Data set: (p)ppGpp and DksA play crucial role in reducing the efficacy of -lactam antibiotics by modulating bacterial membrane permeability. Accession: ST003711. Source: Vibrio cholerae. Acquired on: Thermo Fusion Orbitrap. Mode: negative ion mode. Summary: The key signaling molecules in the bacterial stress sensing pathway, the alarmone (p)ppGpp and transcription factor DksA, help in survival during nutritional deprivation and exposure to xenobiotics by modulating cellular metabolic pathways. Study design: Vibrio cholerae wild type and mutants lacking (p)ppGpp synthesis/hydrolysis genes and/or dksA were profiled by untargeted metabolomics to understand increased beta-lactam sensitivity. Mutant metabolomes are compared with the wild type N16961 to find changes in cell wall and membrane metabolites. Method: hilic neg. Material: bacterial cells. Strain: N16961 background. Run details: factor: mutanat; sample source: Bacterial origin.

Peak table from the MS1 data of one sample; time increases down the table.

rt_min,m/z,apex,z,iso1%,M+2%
5.58,220.9623,7.4e3,-,-,-
5.58,452.8642,7.3e3,-,-,-
5.58,544.7685,5.5e3,-,-,-
5.58,332.8512,5.3e3,-,-,-
5.58,540.7738,5.1e3,-,-,-
5.61,343.0204,3.7e4,-,-,-
5.61,320.9731,3.1e4,-,-,-
5.61,163.0400,2.3e4,-,-,-
5.61,392.9086,2.1e4,-,-,-
5.61,394.9057,2.1e4,-,-,-
5.61,188.0564,1.8e4,-,-,-
5.61,303.0020,1.6e4,-,-,-
5.61,236.9714,1.5e4,-,-,-
5.61,327.0464,1.5e4,-,-,-
5.61,132.9946,1.3e4,-,-,-
5.61,329.0046,1.1e4,-,-,-
5.61,376.9346,1.1e4,-,-,-
5.61,152.9957,8.0e3,-,-,-
5.61,490.8854,7.8e3,-,-,-
5.61,169.8769,7.2e3,-,-,-
5.61,183.1026,6.5e3,-,-,-
5.61,123.0279,6.5e3,-,-,-
5.61,418.9502,6.4e3,-,-,-
5.64,417.0208,2.8e4,-,-,-
5.64,529.0497,2.1e4,-,-,-
5.64,491.0938,1.5e4,-,-,-
5.64,215.9368,1.5e4,-,-,-
5.64,416.9530,1.4e4,-,-,-
5.64,161.0567,1.3e4,-,-,-
5.64,454.9769,1.2e4,-,-,-
5.64,440.9975,9.0e3,-,-,-
5.64,358.1984,6.9e3,-,-,-
5.64,202.0263,5.8e3,-,-,-
5.64,155.0713,5.5e3,-,-,-
5.64,123.0086,5.1e3,-,-,-
5.67,304.9918,5.1e4,-,-,-
5.67,133.0324,1.5e4,-,-,-
5.67,342.9477,1.3e4,-,-,-
5.67,190.9729,9.6e3,-,-,-
5.67,322.8301,5.9e3,-,-,-
5.67,492.8830,5.6e3,-,-,-
5.67,248.9553,4.9e3,-,-,-
5.70,244.9028,4.5e4,-,-,-
5.70,268.9474,2.7e4,-,-,-
5.70,318.8354,2.6e4,-,-,-
5.70,289.0179,2.1e4,-,-,-
5.70,206.9468,2.0e4,-,-,-
5.70,320.8327,2.0e4,-,-,-
5.70,228.9288,1.8e4,-,-,-
5.70,246.9001,1.5e4,-,-,-
5.70,394.7653,1.5e4,-,-,-
5.70,254.9316,1.3e4,-,-,-
5.70,342.8798,1.3e4,-,-,-
5.70,392.7682,1.2e4,-,-,-
5.70,302.8615,1.2e4,-,-,-
5.70,468.6978,1.0e4,-,-,-
5.70,376.7940,1.0e4,-,-,-
5.70,304.8592,9.1e3,-,-,-
5.70,252.9734,8.7e3,-,-,-
5.70,378.7915,8.2e3,-,-,-
5.70,130.0509,7.6e3,-,-,-
5.70,132.9985,7.6e3,-,-,-
5.70,452.7237,7.4e3,-,-,-
5.70,326.9060,7.1e3,-,-,-
5.70,220.9960,7.1e3,-,-,-
5.70,380.9037,6.7e3,-,-,-
5.70,396.7629,6.4e3,-,-,-
5.70,127.0148,6.2e3,-,-,-
5.70,466.7004,6.1e3,-,-,-
5.70,418.8099,6.0e3,-,-,-
5.70,366.9244,5.6e3,-,-,-
5.70,233.9659,5.3e3,-,-,-
5.72,145.0141,2.0e4,-,-,-
5.72,244.0828,6.1e3,-,-,-
5.75,314.9804,8.1e3,-,-,-
5.75,312.7338,7.7e3,-,-,-
5.75,296.9189,7.6e3,-,-,-
5.75,262.8456,6.9e3,-,-,-
5.75,264.8429,6.3e3,-,-,-
5.75,159.9922,5.7e3,-,-,-
5.75,352.9451,5.5e3,-,-,-
5.75,277.0866,5.5e3,-,-,-
5.75,258.9783,5.5e3,-,-,-
5.78,97.0657,6.5e4,-,-,-
5.78,261.0552,5.1e4,-,-,-
5.78,201.0255,4.1e4,-,-,-
5.78,144.9732,2.5e4,-,-,-
5.78,223.0015,2.3e4,-,-,-
5.78,296.9342,1.3e4,-,-,-
5.78,173.0818,8.3e3,-,-,-
5.78,298.7570,6.9e3,-,-,-
5.78,416.8475,6.2e3,-,-,-
5.78,360.8226,6.1e3,-,-,-
5.78,137.9178,6.1e3,-,-,-
5.78,318.7202,5.3e3,-,-,-
5.78,295.0340,5.1e3,-,-,-
5.78,246.8716,4.8e3,-,-,-
5.81,116.9723,3.8e4,-,-,-
5.81,135.9207,2.1e4,-,-,-
5.81,275.0542,1.8e4,-,-,-
5.81,118.9694,1.4e4,-,-,-
5.81,227.0329,1.3e4,-,-,-
5.81,344.7913,8.4e3,-,-,-
5.81,238.8011,8.3e3,-,-,-
5.81,240.7983,7.6e3,-,-,-
5.81,360.1779,7.0e3,-,-,-
5.81,286.0488,6.1e3,-,-,-
5.81,338.7755,6.0e3,-,-,-
5.81,384.8672,5.8e3,-,-,-
5.81,136.0402,5.5e3,-,-,-
5.81,370.8334,5.1e3,-,-,-
5.81,369.0707,5.0e3,-,-,-
5.84,276.9886,3.0e4,-,-,-
5.84,188.9362,2.6e4,-,-,-
5.84,212.9807,1.7e4,-,-,-
5.84,354.9941,1.3e4,-,-,-
5.84,158.9950,1.2e4,-,-,-
5.84,254.9680,1.2e4,-,-,-
5.84,316.0804,1.0e4,-,-,-
5.84,286.8902,9.4e3,-,-,-
5.84,99.0084,8.8e3,-,-,-
5.84,117.0555,8.1e3,-,-,-
5.84,335.0388,6.8e3,-,-,-
5.84,238.9941,6.7e3,-,-,-
5.84,224.1657,6.6e3,-,-,-
5.84,134.9255,6.2e3,-,-,-
5.84,197.0071,6.1e3,-,-,-
5.84,176.8433,5.9e3,-,-,-
5.84,316.7282,5.9e3,-,-,-
5.84,174.0125,5.6e3,-,-,-
5.84,286.9497,5.4e3,-,-,-
5.87,784.1504,3.9e4,1,29,-
5.87,98.9667,3.6e4,-,-,-
5.87,134.9432,2.5e4,-,-,-
5.87,188.0565,2.1e4,-,-,-
5.87,203.0561,1.7e4,-,-,-
5.87,174.9924,1.4e4,-,-,-
5.87,330.1673,1.1e4,-,-,-
5.87,270.8588,1.1e4,-,-,-
5.87,205.0830,9.7e3,-,-,-
5.87,199.1340,9.5e3,-,-,-
5.87,368.8358,8.4e3,-,-,-
5.87,294.9032,8.3e3,-,-,-
5.87,169.8770,7.8e3,-,-,-
5.87,246.8143,7.6e3,-,-,-
5.87,310.9346,7.1e3,-,-,-
5.87,387.1888,6.9e3,-,-,-
5.87,155.0461,6.3e3,-,-,-
5.87,280.8876,6.1e3,-,-,-
5.87,352.8618,5.7e3,-,-,-
5.87,113.0606,5.5e3,-,-,-
5.90,403.5558,4.0e4,2,27,-
5.90,346.1623,1.2e4,-,-,-
5.90,241.1810,6.1e3,-,-,-
5.93,304.9919,6.0e4,-,-,-
5.93,259.9318,2.7e4,-,-,-
5.93,241.9606,2.6e4,-,-,-
5.93,161.0567,1.7e4,-,-,-
5.93,378.0979,1.1e4,-,-,-
5.93,425.5691,9.5e3,-,-,-
5.96,133.0330,6.2e4,-,-,-
5.96,281.9789,5.3e4,-,-,-
5.96,406.9668,4.7e4,-,-,-
5.96,146.0663,4.3e4,-,-,-
5.96,390.9930,3.9e4,-,-,-
5.96,132.9964,3.8e4,-,-,-
5.96,302.0495,3.2e4,-,-,-
5.96,221.9756,2.6e4,-,-,-
5.96,132.9982,2.2e4,-,-,-
5.96,404.9877,2.1e4,-,-,-
5.96,204.0045,2.1e4,-,-,-
5.96,230.0074,2.0e4,-,-,-
5.96,591.9763,1.9e4,-,-,-
5.96,576.0023,1.8e4,-,-,-
5.96,267.9634,1.7e4,-,-,-
5.96,133.1039,1.5e4,-,-,-
5.96,408.9651,1.4e4,-,-,-
5.96,589.9972,1.0e4,-,-,-
5.96,132.9240,9.1e3,-,-,-
5.96,357.5223,7.9e3,-,-,-
5.96,115.0180,7.3e3,-,-,-
5.99,72.9929,5.6e4,-,-,-
5.99,399.0464,5.6e4,-,-,-
5.99,538.0463,5.2e4,-,-,-
5.99,168.0277,5.1e4,-,-,-
5.99,259.1301,5.0e4,-,-,-
5.99,791.0844,3.9e4,-,-,-
5.99,716.0518,3.4e4,-,-,-
5.99,373.1003,3.2e4,-,-,-
5.99,228.0489,3.2e4,-,-,-
5.99,181.9859,3.1e4,-,-,-
5.99,146.0261,3.1e4,-,-,-
5.99,316.1516,3.1e4,-,-,-
5.99,133.4232,3.0e4,-,-,-
5.99,352.9970,3.0e4,-,-,-
5.99,132.6069,2.9e4,-,-,-
5.99,749.1334,2.8e4,-,-,-
5.99,766.1081,2.7e4,-,-,-
5.99,234.0620,2.5e4,-,-,-
5.99,337.5365,2.4e4,-,-,-
